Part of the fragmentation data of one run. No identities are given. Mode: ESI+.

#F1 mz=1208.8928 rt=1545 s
111.8489  59; 202.8641  60; 385.0035  63; 708.1405  70; 827.2098  100; 913.5436  60; 958.0343  76; 1031.9135  81; 1054.6124  63; 1070.4941  73

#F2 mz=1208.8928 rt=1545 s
664.5765  17; 674.4875  5; 835.9342  39; 853.8890  7; 1150.9039  6; 1172.9113  7; 1176.9722  10; 1190.5120  17; 1191.1357  100; 1191.9987  8

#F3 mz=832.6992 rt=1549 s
184.0728  62; 203.9779  15; 242.2479  73; 272.2589  26; 296.3305  56; 326.3438  24; 352.7790  14; 629.5678  18; 796.7927  33; 814.8002  100

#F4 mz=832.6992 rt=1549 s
272.3113  4; 397.3603  8; 401.4590  5; 576.6592  6; 772.8687  3; 797.0052  4; 797.9032  5; 805.1246  3; 814.8837  100; 815.7112  12

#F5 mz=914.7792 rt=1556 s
311.1964  9; 595.5377  68; 599.5484  20; 601.6782  11; 615.5087  29; 617.5746  15; 619.5479  23; 879.8685  58; 897.0730  26; 897.8422  100

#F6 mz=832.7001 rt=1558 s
553.4549  4; 554.3481  5; 566.4121  7; 786.8703  3; 796.7540  6; 799.9473  4; 800.9968  7; 805.0087  3; 814.8411  100; 815.7170  12

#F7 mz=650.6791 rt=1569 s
267.2968  4; 295.3183  74; 300.2552  4; 323.3623  100; 328.3624  12; 351.3785  10; 356.3843  14; 618.6630  5; 632.7397  9

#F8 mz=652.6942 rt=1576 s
295.3636  17; 296.3399  19; 298.3241  4; 323.3801  18; 356.4114  7; 357.4285  4; 396.4547  34; 424.5026  32; 634.7968  100; 635.8937  10

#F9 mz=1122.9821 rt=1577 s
708.2081  3; 840.8472  4; 904.9169  3; 1046.9677  4; 1065.0791  3; 1077.0742  3; 1086.9701  4; 1105.1176  66; 1105.9524  4; 1122.9706  100

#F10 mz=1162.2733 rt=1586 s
580.6379  51; 581.6411  100; 582.6440  50

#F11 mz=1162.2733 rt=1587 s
580.7554  55; 581.6936  100; 582.6732  52

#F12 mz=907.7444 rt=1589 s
592.6926  3; 593.7612  2; 610.6456  4; 611.7563  5; 849.9293  7; 856.9224  2; 858.0383  5; 889.0316  56; 890.0026  100; 890.8179  6

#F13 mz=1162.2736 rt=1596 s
580.6375  51; 581.6407  100; 582.6437  52

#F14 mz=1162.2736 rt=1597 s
580.7513  53; 581.6973  100; 582.6730  55

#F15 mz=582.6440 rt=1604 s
563.8502  100; 564.7844  12

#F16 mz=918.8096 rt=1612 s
313.3268  13; 597.6277  75; 599.6130  57; 601.6071  25; 603.6652  35; 619.6299  61; 645.6131  13; 883.8669  39; 901.1607  29; 901.9191  100

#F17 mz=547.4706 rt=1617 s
121.0167  10; 135.1085  16; 149.0650  12; 219.1287  34; 237.1305  100; 293.1741  27; 311.1996  33; 473.4270  21; 529.4731  8; 530.4164  8

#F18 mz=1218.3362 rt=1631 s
608.6689  50; 609.6718  100; 610.6753  48

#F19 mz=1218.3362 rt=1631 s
609.1039  92; 609.8487  100; 610.6724  56

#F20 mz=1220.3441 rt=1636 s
592.6692  2; 608.6696  18; 609.6721  68; 610.6754  100; 611.6786  66; 612.6826  16

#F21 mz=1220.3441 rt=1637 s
608.8057  16; 609.7997  63; 610.8128  100; 611.7829  66; 612.7659  16

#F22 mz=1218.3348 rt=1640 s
608.6691  48; 609.6719  100; 610.6754  49

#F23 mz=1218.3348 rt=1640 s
608.7526  47; 609.7199  100; 610.6823  50

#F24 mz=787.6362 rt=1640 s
187.0084  43; 595.4886  38; 601.6121  61; 613.5965  49; 651.6207  36; 663.5601  44; 677.6017  37; 705.6652  33; 731.6708  33; 769.6998  100

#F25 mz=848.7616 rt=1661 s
549.5366  35; 552.5762  23; 553.5864  21; 561.5309  54; 563.5251  100; 574.5929  37; 575.5640  64; 577.5652  94; 830.8794  21; 831.8344  53

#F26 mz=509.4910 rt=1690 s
111.0489  28; 123.0194  38; 137.1545  26; 155.1814  29; 165.1653  21; 211.1915  51; 249.2208  58; 267.2838  100; 283.2820  59; 491.4440  48

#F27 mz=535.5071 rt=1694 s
123.1085  28; 135.1187  32; 149.1291  28; 261.3078  39; 263.2397  24; 279.3074  100; 281.3501  31; 293.3089  23; 467.3661  85; 517.5612  51

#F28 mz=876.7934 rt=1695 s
563.6379  22; 575.6868  23; 577.6591  100; 579.6684  27; 589.6357  64; 591.6198  56; 602.6482  17; 603.6302  52; 605.6573  21; 859.8903  42

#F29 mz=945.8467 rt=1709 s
663.7504  13; 689.7636  10; 691.8293  10; 855.9769  13; 887.9622  12; 910.2186  13; 911.2102  12; 927.3214  67; 928.0277  100; 928.9998  46

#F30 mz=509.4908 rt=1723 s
99.1315  37; 111.1095  25; 123.1130  44; 141.1700  36; 155.0882  38; 169.1290  27; 211.1511  62; 225.2222  27; 267.2872  82; 283.3256  100

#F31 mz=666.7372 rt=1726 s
648.0256  34; 649.0298  4; 666.7334  100

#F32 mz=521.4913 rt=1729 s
123.0559  15; 137.0773  17; 225.1936  21; 237.2588  16; 261.3121  47; 279.2530  100; 283.2201  24; 293.3386  20; 295.3296  14; 503.5054  19

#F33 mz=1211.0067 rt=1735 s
601.5449  5; 782.7809  11; 914.8293  6; 944.8727  5; 1110.4089  5; 1167.3884  6; 1175.1970  21; 1192.3625  10; 1193.1022  100; 1194.0841  8

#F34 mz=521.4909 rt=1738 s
123.1069  18; 225.1778  25; 237.1955  15; 261.2611  42; 265.2531  18; 267.2511  15; 279.2368  100; 293.2257  17; 295.2257  30; 503.4890  36

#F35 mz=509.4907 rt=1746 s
111.1207  15; 113.0828  9; 127.1501  9; 141.1712  14; 211.1118  15; 243.2890  11; 249.1942  16; 267.2266  24; 283.2385  100; 491.4410  21

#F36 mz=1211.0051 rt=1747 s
563.5435  7; 619.6257  6; 878.9170  6; 940.2350  6; 953.9822  6; 1151.3271  6; 1153.0935  8; 1165.3119  7; 1175.0114  10; 1193.1594  100

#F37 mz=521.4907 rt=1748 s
109.1245  33; 123.0493  27; 135.0362  36; 237.1730  34; 253.2621  26; 261.2403  30; 265.1924  34; 279.2846  100; 295.2443  57; 503.4464  80

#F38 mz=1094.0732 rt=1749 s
558.6211  2; 563.7024  2; 637.4643  2; 681.9351  14; 798.5228  2; 815.2555  2; 969.4635  3; 1058.1711  10; 1076.0292  56; 1094.0850  100

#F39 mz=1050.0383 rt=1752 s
489.5160  19; 507.5509  15; 525.5316  26; 543.6559  10; 581.6003  11; 599.5544  21; 617.6597  8; 958.1724  11; 976.1118  44; 1032.1458  100

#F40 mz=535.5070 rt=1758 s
135.1602  15; 225.2263  14; 261.2739  31; 265.3223  37; 279.2799  53; 293.2786  45; 296.3344  38; 297.3357  23; 467.4151  100; 517.5135  49

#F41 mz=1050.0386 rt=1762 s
489.5563  11; 507.5647  10; 525.5386  24; 543.5090  9; 581.5748  9; 599.5974  11; 958.0830  12; 976.0351  33; 1032.0048  100; 1032.9630  8

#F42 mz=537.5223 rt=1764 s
137.1730  32; 155.1220  33; 211.2001  36; 249.2030  43; 267.3159  76; 281.2365  33; 311.2534  100; 469.4641  33; 519.5344  81; 520.2899  45

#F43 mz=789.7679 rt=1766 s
327.3363  18; 519.6307  43; 533.6225  11; 547.6403  13; 549.6024  100; 561.6400  35; 684.6461  14; 702.6160  94; 771.7510  89; 772.6625  9

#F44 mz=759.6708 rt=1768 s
665.6389  33; 683.6647  43; 701.6490  100; 702.3108  3; 741.8038  5

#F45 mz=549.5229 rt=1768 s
149.1631  11; 177.1810  12; 261.2984  23; 279.2352  62; 293.3355  13; 311.2384  14; 341.2011  11; 425.3823  16; 481.4273  100; 531.5227  47

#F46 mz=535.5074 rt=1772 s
239.2625  13; 251.2827  16; 261.2875  13; 279.2759  34; 293.3006  15; 309.3095  12; 399.2556  20; 411.2725  19; 467.3553  100; 517.4665  51

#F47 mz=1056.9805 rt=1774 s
485.3092  4; 501.5834  4; 800.6920  6; 997.2699  4; 1013.1161  4; 1020.6804  13; 1022.0363  14; 1038.9972  100; 1040.0875  23; 1048.5887  6

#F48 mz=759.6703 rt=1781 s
665.6542  33; 683.0665  4; 683.7025  41; 701.6538  100; 702.3369  5; 741.7975  4

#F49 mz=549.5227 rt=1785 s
123.0595  12; 135.1044  12; 261.2286  21; 265.2219  14; 279.2326  52; 323.3564  14; 425.2920  11; 481.3894  100; 531.4391  44; 549.5211  53

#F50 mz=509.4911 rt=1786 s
111.1059  35; 123.0667  50; 127.1259  31; 141.0990  35; 155.1679  31; 211.0748  67; 249.1924  48; 267.2084  100; 283.1885  95; 491.3089  43

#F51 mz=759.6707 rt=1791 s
665.6922  30; 683.6944  41; 701.6819  100; 741.7742  3

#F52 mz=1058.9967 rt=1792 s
679.8665  7; 700.7888  7; 704.8029  6; 802.9561  15; 873.9521  8; 937.3312  6; 983.3752  10; 1022.8260  19; 1041.0284  100; 1042.0078  44

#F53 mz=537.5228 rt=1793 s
155.1648  11; 249.1797  15; 267.3146  27; 281.3104  17; 311.3549  100; 469.3775  17; 504.1789  11; 519.4471  37; 520.2305  32; 521.2000  19

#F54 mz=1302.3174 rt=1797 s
615.6715  14; 633.6910  7; 651.6729  18; 707.7783  15; 725.7065  37; 743.8111  35; 1210.3496  11; 1228.4031  32; 1266.3606  13; 1284.3331  100

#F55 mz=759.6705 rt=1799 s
665.6843  33; 683.6767  42; 701.6871  100; 702.3533  3; 741.8055  4

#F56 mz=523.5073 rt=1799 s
141.1788  39; 155.1591  31; 211.2343  53; 224.9980  27; 249.2956  63; 267.2404  60; 297.2252  85; 455.4085  35; 505.3425  100; 506.4727  30

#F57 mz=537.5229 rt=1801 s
141.1232  34; 165.1883  30; 183.2122  32; 267.2831  61; 271.2399  31; 297.3694  62; 469.4425  28; 519.5822  100; 520.3929  71; 521.2799  30

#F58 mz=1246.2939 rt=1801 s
615.7067  8; 633.7125  4; 651.7433  10; 669.0231  12; 669.7637  100; 1154.4170  3; 1172.5175  3; 1210.3407  4; 1228.3053  89; 1229.2898  2

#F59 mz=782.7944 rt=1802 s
260.0799  19; 262.2520  27; 274.9084  21; 276.2697  30; 290.2839  100; 304.3004  44; 528.5041  23; 557.8831  18; 705.3609  19; 726.5903  39

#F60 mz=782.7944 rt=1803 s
290.2843  32; 514.5690  19; 528.6245  100; 542.6282  39; 556.7331  13; 665.9045  56; 726.7488  60; 754.9490  50; 764.8099  66; 765.7780  38

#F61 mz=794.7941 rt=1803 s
307.9499  36; 532.3129  35; 536.5989  75; 537.6035  85; 538.6041  38; 540.3692  36; 578.3932  36; 615.8723  35; 669.7151  35; 776.8853  100

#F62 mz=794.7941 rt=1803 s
521.6701  8; 535.6595  13; 536.7160  12; 537.6827  20; 538.5828  9; 766.9241  10; 768.9707  8; 776.0428  47; 776.8451  100; 777.7986  34

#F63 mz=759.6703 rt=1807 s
665.6854  30; 683.6614  43; 701.6958  100; 741.8096  3

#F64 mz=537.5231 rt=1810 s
123.1496  23; 141.1197  30; 165.2151  20; 183.1837  21; 211.1413  38; 249.2371  30; 297.3600  34; 311.2962  100; 519.5307  72; 520.3521  59

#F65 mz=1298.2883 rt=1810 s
613.6364  17; 631.7361  14; 649.7962  13; 705.7878  19; 723.7536  19; 741.8000  37; 1206.4360  13; 1224.3335  26; 1262.5117  17; 1280.3582  100

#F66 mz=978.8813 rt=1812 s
95.0848  100; 109.1006  59; 121.1011  56; 282.3167  92; 393.3333  58; 625.5147  84; 673.6227  62; 674.6104  57; 695.5934  89; 696.6008  71

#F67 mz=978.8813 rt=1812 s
282.2834  9; 625.7242  3; 657.8143  2; 679.6418  100; 681.7303  2; 693.6970  11; 695.7652  2; 960.1801  3; 961.0718  8; 961.9943  13

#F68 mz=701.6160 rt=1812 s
665.0868  6; 665.7070  84; 666.4535  2; 683.0092  14; 683.6695  100; 684.3428  4

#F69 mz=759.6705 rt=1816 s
665.7290  35; 683.7257  45; 701.7204  100; 702.3408  4; 741.2408  2; 741.9985  3

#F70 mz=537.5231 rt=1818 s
211.2287  19; 249.2714  24; 267.2427  43; 271.3066  18; 281.3444  20; 311.3392  41; 469.4564  38; 518.7169  22; 519.5182  100; 520.3226  43

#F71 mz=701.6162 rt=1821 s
665.1168  8; 665.7812  79; 683.0860  16; 683.7540  100

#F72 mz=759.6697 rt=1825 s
665.6631  35; 683.6676  44; 701.6675  100; 702.2687  4; 741.8314  2

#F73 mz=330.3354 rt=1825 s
106.0062  2; 134.0943  2; 150.1940  3; 273.1837  2; 274.0905  3; 295.1925  2; 299.1399  2; 312.2932  14; 313.1420  2; 330.3346  100

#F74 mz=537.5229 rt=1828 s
123.1015  17; 211.2518  25; 249.2552  33; 267.3347  51; 281.2384  28; 311.3344  40; 469.3572  40; 504.2288  20; 519.3808  100; 520.1866  63

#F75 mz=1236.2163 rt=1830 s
553.6664  11; 571.6668  7; 609.6437  11; 627.7646  22; 629.6299  8; 645.7115  14; 663.6848  100; 665.7776  24; 1200.3411  7; 1218.3707  75

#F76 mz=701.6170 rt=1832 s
665.6594  85; 666.3530  2; 682.9530  12; 683.7038  100

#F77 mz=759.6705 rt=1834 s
95.0846  6; 97.1002  4; 102.1274  4; 131.0866  3; 137.1326  3; 184.0725  7; 355.2979  8; 384.3254  100; 401.3520  53; 665.5997  12

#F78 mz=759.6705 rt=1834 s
665.6851  33; 683.7044  46; 701.6967  100; 702.3907  4; 741.8637  2

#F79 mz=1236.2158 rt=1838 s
553.6895  13; 609.7160  7; 627.7053  20; 629.7901  6; 645.6213  10; 663.7613  100; 665.2496  5; 665.8530  18; 1200.5039  8; 1218.3322  79

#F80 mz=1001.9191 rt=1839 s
688.8039  28; 701.8034  22; 702.7698  40; 715.7989  21; 716.8284  32; 944.0269  15; 967.1395  20; 983.2755  62; 984.1563  100; 985.0750  91

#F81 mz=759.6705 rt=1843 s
665.6930  36; 683.7112  48; 701.0867  6; 701.7123  100; 702.4914  4; 741.8399  3

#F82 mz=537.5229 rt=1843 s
123.0638  19; 141.1650  20; 183.1243  19; 211.1211  38; 249.3098  35; 267.3025  65; 311.3470  50; 469.3947  20; 519.3067  100; 520.2476  54

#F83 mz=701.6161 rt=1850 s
665.6905  90; 682.9764  15; 683.6766  100; 684.3570  5

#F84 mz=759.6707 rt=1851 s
665.6389  33; 683.6702  45; 701.6719  100; 741.5368  3

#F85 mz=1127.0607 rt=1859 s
887.0240  8; 1058.8004  13; 1065.4343  9; 1067.1292  22; 1076.4872  10; 1091.0206  11; 1094.6166  10; 1099.1689  9; 1109.0482  100; 1110.0930  56

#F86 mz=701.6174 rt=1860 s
665.6974  84; 682.9687  11; 683.7164  100

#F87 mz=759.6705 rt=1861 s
665.6766  34; 683.6998  43; 701.6942  100; 702.4599  4; 741.7573  2

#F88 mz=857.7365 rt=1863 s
151.0751  14; 165.0907  100; 175.0751  26; 177.0907  14; 179.1064  44; 189.0908  10; 205.1219  9; 441.3720  55; 443.3874  16; 591.4374  16

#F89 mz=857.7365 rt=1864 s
415.4353  5; 441.4307  100; 442.0398  4; 443.4396  21; 579.5759  4; 590.8254  15; 591.5762  81; 593.5942  11; 839.3899  6; 840.0330  14

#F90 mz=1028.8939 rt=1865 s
475.5568  3; 500.4929  5; 528.6772  2; 542.5405  7; 818.9274  2; 975.0442  8; 993.0159  32; 1011.0399  100

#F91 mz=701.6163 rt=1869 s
665.6733  86; 682.9982  15; 683.6849  100; 684.6204  4

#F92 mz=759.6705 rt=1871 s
665.6682  33; 683.6674  45; 701.6602  100; 702.4104  3; 741.7117  2

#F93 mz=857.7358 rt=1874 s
325.1230  5; 441.4179  100; 443.3348  19; 589.4476  8; 590.5105  22; 591.4756  91; 593.5024  11; 829.9226  5; 839.1663  6; 839.9062  19

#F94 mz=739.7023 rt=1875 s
608.8336  8; 663.7979  5; 681.7524  100; 682.4733  3; 721.7339  3

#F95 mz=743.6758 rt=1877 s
667.1429  7; 667.7632  65; 674.4382  9; 675.4842  4; 685.6587  100; 686.3581  4; 724.9287  6; 725.7656  17; 726.5123  4

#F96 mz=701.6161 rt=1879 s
665.6589  88; 666.4231  2; 682.9697  14; 683.6895  100; 684.4040  5

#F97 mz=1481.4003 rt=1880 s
909.2166  17; 1211.1603  19; 1413.9143  19; 1424.3849  16; 1446.0439  26; 1447.0854  16; 1450.4285  28; 1463.7356  65; 1464.4717  100; 1465.3314  54

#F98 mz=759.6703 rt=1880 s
102.1272  4; 141.1802  3; 184.0724  6; 355.3006  5; 384.3253  100; 398.0464  3; 401.3516  64; 553.6457  3; 660.6454  4; 665.5976  22

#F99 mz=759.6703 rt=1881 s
665.6762  34; 683.7215  42; 701.6932  100; 741.6497  2

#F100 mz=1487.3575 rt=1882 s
1486.6907  98; 1487.5264  100

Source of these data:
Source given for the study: soil microbial community
Acquired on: LTQ Orbitrap Velos Pro
Run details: method: LC-MS/MS positive mode, reversed-phase lipidomics; time: 20 min after wet-up; treatment: rewetting with water to 19% gravimetric water; material: arid grassland soil
Title: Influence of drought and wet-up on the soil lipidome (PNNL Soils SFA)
